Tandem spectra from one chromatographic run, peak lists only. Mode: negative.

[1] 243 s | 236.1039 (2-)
107.0361	2
122.0235	3
137.0345	34
151.0506	4
152.0456	18
178.0251	2
193.0979	7
218.0926	2
236.1037	100

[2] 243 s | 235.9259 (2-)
74.4303	3
87.9240	56
88.9320	21
90.9476	7
101.9394	14
102.9475	27
103.9190	100
104.9268	6
105.9343	5
106.9426	9
107.0361	3
112.6349	3
121.0768	3
122.0234	7
129.9576	4
137.0345	92
145.9297	23
146.9374	44
150.0192	3
151.0501	8
152.0457	58
157.3261	3
164.9297	14
190.9272	12
193.0976	29
218.0948	3

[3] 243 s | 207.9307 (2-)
56.9157	4
61.9871	12
71.9281	4
76.8980	3
87.9241	99
88.9319	8
101.9398	4
103.9191	100
104.9267	9
105.9343	10
106.9423	5
118.9427	7
123.9452	7
127.8690	4
137.0345	70
140.3451	4
143.6260	3
145.9300	7
152.0456	36
161.0717	4
163.9270	5
165.0661	64
179.8892	4
179.9357	29
190.0611	6

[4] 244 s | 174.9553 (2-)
116.9274	13
118.9651	20
146.9602	100
174.9554	11

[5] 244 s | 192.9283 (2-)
89.9246	7
90.9324	100
102.9324	36
105.9191	4
106.9274	3
130.9386	6
146.9225	28

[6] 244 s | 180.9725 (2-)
92.9188	65
92.9926	40
112.9844	81
136.9087	44
136.9826	100
138.0381	11
152.9158	4
180.9727	23

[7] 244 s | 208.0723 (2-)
51.8637	2
56.8759	2
61.2629	2
67.5442	2
75.9324	2
87.1634	2
107.0363	3
122.0234	3
137.0345	52
152.0457	23
161.0713	2
165.0659	42
190.0615	4
208.0723	100

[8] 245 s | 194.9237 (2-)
91.9199	5
92.9278	100
96.9589	11
96.9682	8
104.9278	32
107.9150	6
108.9229	3
130.9912	3
132.9339	5
148.9176	25
153.0489	5
176.8948	3

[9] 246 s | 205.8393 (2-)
85.9288	7
101.9238	9
125.8721	100
157.8621	16
160.8412	24
161.8490	29
205.8386	4

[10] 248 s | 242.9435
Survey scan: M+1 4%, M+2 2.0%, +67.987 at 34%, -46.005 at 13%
78.9579	4
118.9650	5
146.9602	73
174.9553	100

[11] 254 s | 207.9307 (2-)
87.9241	92
88.9319	11
90.9473	4
103.9191	100
104.9268	14
105.9345	9
106.9424	7
118.9428	6
123.9449	6
127.8687	6
137.0345	25
145.9299	7
152.0456	9
165.0662	21
179.9360	22

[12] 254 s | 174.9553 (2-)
118.9651	20
146.9601	100
174.9553	11

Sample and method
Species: Homo sapiens
MS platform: Thermo Q Exactive HF hybrid Orbitrap
This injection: method: reversed phase C18, negative mode, targeted PRM, derivatized SCFA; clinical group: no peanut allergy; material: stool; time: mid-childhood; treatment: control_mid-childhood; chromatography: Reversed phase; Acquity BEH C18 (150 x 2mm, 1.7um)
Project: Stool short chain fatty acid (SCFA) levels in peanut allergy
